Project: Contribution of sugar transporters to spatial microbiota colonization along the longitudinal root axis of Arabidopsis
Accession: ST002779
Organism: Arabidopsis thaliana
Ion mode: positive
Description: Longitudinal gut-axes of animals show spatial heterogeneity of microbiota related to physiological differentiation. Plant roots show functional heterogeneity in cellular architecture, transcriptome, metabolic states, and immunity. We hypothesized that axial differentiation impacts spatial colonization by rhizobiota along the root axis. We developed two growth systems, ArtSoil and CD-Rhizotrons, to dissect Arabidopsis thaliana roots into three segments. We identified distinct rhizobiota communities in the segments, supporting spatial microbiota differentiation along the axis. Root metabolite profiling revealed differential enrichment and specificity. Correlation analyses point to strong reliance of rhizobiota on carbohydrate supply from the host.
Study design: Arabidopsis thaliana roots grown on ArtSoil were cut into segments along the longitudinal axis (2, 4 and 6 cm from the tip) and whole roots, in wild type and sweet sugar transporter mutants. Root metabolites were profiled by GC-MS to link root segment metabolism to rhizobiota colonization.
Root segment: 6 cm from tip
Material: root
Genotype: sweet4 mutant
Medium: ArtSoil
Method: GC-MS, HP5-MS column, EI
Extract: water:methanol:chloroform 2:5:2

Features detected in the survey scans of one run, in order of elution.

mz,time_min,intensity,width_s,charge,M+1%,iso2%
219.1,19.29,2.9e3,4,-,-,-
239.2,19.33,2.7e3,1,1,20,-
203.0,19.33,2.1e3,2,-,-,-
371.3,19.34,1.1e4,1,1,29,9
267.0,19.46,2.3e3,2,-,-,-
361.1,19.46,4.8e3,2,1,29,-
179.0,19.48,1.9e3,2,-,-,-
221.0,19.51,4.1e3,2,-,-,-
158.0,19.51,1.9e3,2,-,-,-
218.1,19.51,1.3e4,2,-,-,-
247.1,19.51,3.7e3,2,-,-,-
142.0,19.51,2.9e3,2,-,-,-
295.0,19.51,2.5e3,2,1,32,-
283.1,19.51,2.5e3,2,-,-,-
246.1,19.51,1.2e4,2,-,-,-
232.1,19.51,9.3e3,2,1,25,14
345.2,19.51,5.4e3,2,1,37,22
355.1,19.51,3.6e3,2,-,-,-
260.1,19.51,3.4e3,2,-,-,-
373.2,19.51,3.4e3,2,-,-,-
157.0,19.51,2.8e3,2,-,-,-
70.0,19.51,2.8e3,2,-,-,-
68.0,19.51,2.4e3,2,-,-,-
299.0,19.51,2.0e3,9,-,-,-
214.1,19.51,1.9e3,2,-,-,-
241.1,19.51,1.9e3,2,-,-,-
116.0,19.51,1.9e3,7,-,-,-
128.0,19.52,4.4e3,2,-,-,-
273.1,19.52,3.0e3,2,-,-,-
258.1,19.52,2.5e3,2,-,-,-
100.0,19.52,2.0e3,3,-,-,-
445.2,19.52,2.1e3,2,1,35,-
245.0,19.52,1.9e3,5,-,-,-
143.0,19.55,2.5e3,6,-,-,-
173.0,19.55,2.4e3,2,-,-,-
117.0,19.56,1.3e4,3,1,14,-
219.1,19.56,1.3e4,2,1,26,-
535.3,19.56,4.3e3,1,1,38,24
333.1,19.56,3.8e3,2,1,30,15
274.1,19.56,3.6e3,2,-,-,-
392.2,19.56,2.7e3,2,1,34,-
244.0,19.56,2.4e3,2,-,-,-
189.0,19.56,2.3e3,6,-,-,-
174.0,19.56,2.1e3,2,-,-,-
204.1,19.56,9.0e3,7,-,-,-
285.0,19.56,3.0e3,2,-,-,-
257.0,19.56,1.8e3,4,-,-,-
145.0,19.58,3.5e3,2,-,-,-
397.4,19.59,5.7e3,2,1,33,9
132.0,19.59,4.9e3,2,-,-,-
361.2,19.59,4.1e3,3,-,-,-
129.0,19.64,1.2e4,2,-,-,-
204.1,19.76,9.2e3,2,-,-,-
227.1,19.76,4.2e3,2,1,18,-
361.1,19.76,2.9e3,2,-,-,-
331.0,19.76,2.2e3,4,-,-,-
129.0,19.77,1.4e4,2,-,-,-
201.0,19.77,2.4e3,3,-,-,-
319.2,19.80,1.9e3,2,1,35,-
81.0,19.96,1.1e4,2,-,-,-
99.0,19.96,4.3e3,2,-,-,-
154.0,19.96,3.9e3,2,-,-,-
310.1,19.96,2.9e3,2,-,-,-
101.0,19.96,1.6e4,2,-,-,-
227.1,19.96,1.5e4,2,-,-,-
145.0,19.96,1.4e4,2,-,-,-
177.0,19.96,1.3e4,2,1,18,18
307.1,19.96,1.3e4,2,1,31,13
142.1,19.96,1.3e4,2,-,-,-
346.1,19.96,1.2e4,2,-,-,-
163.1,19.96,1.2e4,2,1,20,16
199.0,19.96,1.2e4,2,1,22,-
173.0,19.96,1.1e4,2,-,-,-
113.0,19.96,1.1e4,2,-,-,-
265.1,19.96,1.1e4,2,1,29,-
175.0,19.96,1.0e4,2,-,-,-
141.1,19.96,1.0e4,2,-,-,-
109.0,19.96,1.0e4,2,1,13,-
116.0,19.96,9.9e3,2,-,-,-
89.0,19.96,9.8e3,2,1,14,-
115.0,19.96,9.8e3,2,-,-,-
201.1,19.96,9.5e3,2,-,-,-
255.1,19.96,9.4e3,2,-,-,-
156.1,19.96,8.0e3,2,-,-,-
153.0,19.96,8.0e3,2,-,-,-
304.1,19.96,7.9e3,2,-,-,-
242.1,19.96,7.7e3,2,-,-,-
161.1,19.96,7.2e3,2,-,-,-
139.0,19.96,6.8e3,2,-,-,-
202.1,19.96,6.5e3,2,-,-,-
181.0,19.96,6.4e3,2,-,-,-
187.1,19.96,6.0e3,2,-,-,-
228.1,19.96,5.3e3,2,-,-,-
167.0,19.96,5.0e3,2,-,-,-
85.1,19.96,5.0e3,2,-,-,-
87.0,19.96,4.7e3,2,-,-,-
185.0,19.96,4.7e3,2,-,-,-
467.2,19.96,4.3e3,2,1,48,-
83.0,19.96,4.0e3,2,-,-,-
256.1,19.96,4.0e3,2,-,-,-
